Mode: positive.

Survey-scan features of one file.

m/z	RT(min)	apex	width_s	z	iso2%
215.018	1.50	3.7e1	5	-	-
335.940	1.51	3.0e1	4	-	-
291.957	1.51	2.9e1	4	-	-
116.073	1.51	1.2e1	3	-	-
201.960	1.51	4.2e1	5	-	-
261.066	1.51	1.5e1	5	-	-
145.052	1.51	4.1e0	6	-	-
341.941	1.52	3.0e0	4	-	-
229.156	1.53	3.7e1	3	-	-
143.956	1.54	1.4e1	6	-	-
173.968	1.54	6.1e0	4	-	-
147.075	1.56	8.1e0	5	-	-
256.130	1.56	2.6e1	4	-	-
128.956	1.57	3.2e1	5	-	-
114.972	1.57	1.1e1	6	-	-
139.001	1.59	1.1e1	4	-	-
142.965	1.59	7.1e0	5	-	-
149.045	1.59	6.7e0	6	-	-
184.980	1.60	7.1e0	5	-	-
256.971	1.62	2.3e1	3	-	-
102.015	1.62	5.6e0	3	-	-
184.069	1.62	4.1e0	4	-	-
349.937	1.62	3.0e0	3	-	-
203.971	1.63	5.1e0	5	-	-
446.874	1.63	2.2e0	7	-	-
115.965	1.65	5.1e0	12	-	-
113.967	1.66	2.5e1	4	-	-
116.078	1.66	4.1e0	3	-	-
106.054	1.66	3.0e0	4	-	-
292.018	1.67	9.1e0	5	-	-
112.958	1.67	9.1e0	3	-	-
127.042	1.67	1.3e1	4	-	-
385.086	1.67	8.1e0	6	-	-
135.946	1.67	6.1e0	5	-	-
142.969	1.67	6.1e0	6	-	-
156.963	1.67	6.1e0	8	-	-
277.995	1.67	4.1e0	4	-	-
486.039	1.67	3.0e0	4	-	-
143.965	1.68	2.2e1	4	-	-
117.932	1.68	1.2e1	9	-	-
115.042	1.69	9.1e0	7	-	-
161.050	1.69	3.0e0	3	-	-
270.987	1.69	3.0e0	3	-	-
127.038	1.70	1.6e1	8	-	-
102.094	1.70	7.1e0	6	-	-
163.097	1.70	7.1e0	4	-	-
143.033	1.71	1.1e1	2	-	-
101.028	1.71	8.8e0	4	-	-
128.029	1.71	3.0e0	5	-	-
186.960	1.72	1.8e1	7	-	-
113.963	1.73	2.2e1	5	-	-
330.066	1.73	1.8e1	5	-	-
148.059	1.73	1.3e1	4	-	-
172.066	1.73	1.0e1	3	-	-
243.005	1.73	5.1e0	5	-	-
154.995	1.73	4.1e0	8	-	-
190.072	1.73	1.9e1	4	-	-
322.587	1.74	3.1e1	3	-	-
644.187	1.74	1.4e1	3	-	-
323.584	1.75	8.9e0	5	-	-
409.076	1.76	4.1e0	5	-	-
143.961	1.77	2.5e1	7	-	-
135.951	1.77	1.2e1	4	-	-
260.997	1.77	9.1e0	4	-	-
275.992	1.78	1.0e1	5	-	-
322.583	1.80	4.1e1	3	-	-
514.125	1.80	2.2e1	10	-	-
241.899	1.80	6.1e0	4	-	-
331.061	1.81	1.2e1	3	-	-
127.040	1.81	8.4e0	7	-	-
391.019	1.81	6.1e0	3	-	-
333.143	1.83	3.7e1	3	-	-
117.928	1.83	6.1e0	4	-	-
133.048	1.84	1.2e1	4	-	-
115.040	1.84	1.1e1	3	-	-
202.956	1.84	9.8e0	4	-	-
117.955	1.84	4.1e0	5	-	-
207.975	1.84	4.1e0	5	-	-
283.135	1.85	6.1e0	3	-	-
236.946	1.85	6.1e0	4	-	-
229.161	1.88	3.7e1	5	-	-
666.067	1.88	3.4e1	4	-	-
111.968	1.88	4.4e0	6	-	-
199.946	1.89	1.5e1	2	-	-
113.967	1.90	3.7e1	13	-	-
102.054	1.91	3.0e0	5	-	-
241.160	1.92	3.0e1	6	-	-
142.048	1.92	2.3e1	3	-	-
141.019	1.92	5.1e0	4	-	-
149.039	1.94	4.1e0	3	-	-
117.931	1.94	9.1e0	5	-	-
184.979	1.94	7.1e0	3	-	-
104.106	1.94	6.1e0	4	-	-
586.124	1.98	9.1e0	4	-	-
411.013	1.99	2.1e1	3	-	-
229.154	2.00	2.3e1	3	-	-
237.088	2.00	1.1e1	3	-	-
158.003	2.00	1.3e1	2	-	-
666.256	2.00	8.1e0	3	-	-
115.969	2.00	5.1e0	4	-	-
702.126	2.01	2.0e1	3	-	-
649.223	2.01	1.7e1	4	-	-
148.059	2.01	9.1e0	3	-	-
114.079	2.01	5.1e0	4	-	-
281.057	2.04	6.1e0	4	-	-
153.072	2.05	9.1e0	5	-	-
134.104	2.05	5.6e0	4	-	-
139.993	2.05	5.1e0	4	-	-
335.047	2.05	3.0e0	5	-	-
322.084	2.07	1.5e1	5	-	-
142.970	2.07	5.1e0	3	-	-
187.939	2.08	3.0e0	5	-	-
126.954	2.08	3.0e0	2	-	-
113.963	2.09	3.7e1	11	-	-
113.031	2.09	3.0e0	6	-	-
113.968	2.10	4.2e1	5	-	-
112.958	2.10	7.1e0	5	-	-
169.981	2.11	6.4e0	3	-	-
111.021	2.11	1.2e1	8	-	-
159.962	2.11	1.0e1	4	-	-
112.017	2.12	8.1e0	4	-	-
140.987	2.12	7.1e0	3	-	-
201.118	2.14	7.1e0	4	-	-
241.886	2.14	5.1e0	4	-	-
149.950	2.14	3.0e0	7	-	-
102.015	2.16	8.1e0	4	-	-
184.988	2.16	5.1e0	6	-	-
102.093	2.17	7.1e0	5	-	-
110.017	2.17	6.1e0	11	-	-
104.109	2.17	4.7e0	5	-	-
132.105	2.18	1.4e1	4	-	-
391.292	2.18	5.1e0	5	-	-
348.169	2.19	4.1e0	4	-	-
111.521	2.20	3.0e0	5	-	-
115.965	2.21	1.0e1	3	-	-
284.150	2.21	6.1e0	4	-	-
111.020	2.22	1.7e1	5	-	-
152.055	2.22	6.1e0	5	-	-
186.961	2.23	3.6e1	10	-	-
100.511	2.23	1.0e1	6	-	-
269.114	2.24	2.1e1	5	-	-
347.079	2.24	5.1e0	4	-	-
347.208	2.25	9.1e0	6	-	-
156.972	2.25	8.1e0	6	-	-
150.059	2.25	7.1e0	5	-	-
362.152	2.25	3.0e0	4	-	-
104.106	2.26	3.0e0	4	-	-
158.005	2.27	1.5e1	4	-	-
120.084	2.27	7.1e0	7	-	-
145.929	2.29	1.3e1	3	-	-
117.935	2.29	7.3e0	7	-	-
175.056	2.30	5.1e0	3	-	-
383.148	2.30	4.1e0	5	-	-
538.127	2.31	4.2e1	4	-	-
111.020	2.32	1.5e1	5	-	-
130.007	2.32	5.4e0	6	-	-
145.934	2.33	2.0e1	4	-	-
243.058	2.33	5.1e0	6	-	-
114.972	2.33	1.7e1	3	-	-
290.084	2.33	5.1e0	6	-	-
126.965	2.33	3.0e0	4	-	-
186.956	2.34	3.3e1	11	-	-
100.017	2.34	3.0e0	4	-	-
158.000	2.38	1.4e1	7	-	-
115.965	2.38	9.5e0	6	-	-
135.941	2.38	3.0e0	5	-	-
100.510	2.39	6.1e0	5	-	-
107.959	2.39	3.0e0	3	-	-
179.047	2.41	1.7e1	4	-	-
111.020	2.41	1.7e1	3	-	-
241.887	2.41	7.8e0	4	-	-
102.010	2.41	6.1e0	4	-	-
186.962	2.42	3.0e1	6	-	-
121.084	2.42	2.5e1	4	-	-
148.060	2.42	5.1e0	4	-	-
112.014	2.43	1.0e1	3	-	-
154.990	2.43	5.7e0	4	-	-
114.071	2.43	5.1e0	7	-	-
234.015	2.44	3.0e0	4	-	-
146.941	2.44	2.3e0	5	-	-
143.960	2.44	1.1e1	13	-	-
130.003	2.44	6.5e0	6	-	-
163.093	2.45	4.1e0	7	-	-
104.112	2.45	3.0e0	10	-	-
111.021	2.47	1.9e1	6	-	-
166.080	2.47	8.1e0	3	-	-
555.216	2.47	6.6e0	7	-	-
112.956	2.48	6.9e0	4	-	-
343.218	2.48	6.1e0	3	-	-
322.082	2.48	5.1e0	5	-	-
128.957	2.49	3.5e1	8	-	-
117.937	2.49	1.4e1	6	-	-
169.988	2.52	6.4e0	3	-	-
436.154	2.52	3.0e0	4	-	-
186.964	2.54	2.9e1	3	-	-
102.093	2.54	4.1e0	4	-	-
112.017	2.55	1.1e1	11	-	-
180.085	2.55	8.1e0	3	-	-
131.053	2.55	3.7e1	4	-	-
107.050	2.55	1.3e1	2	-	-
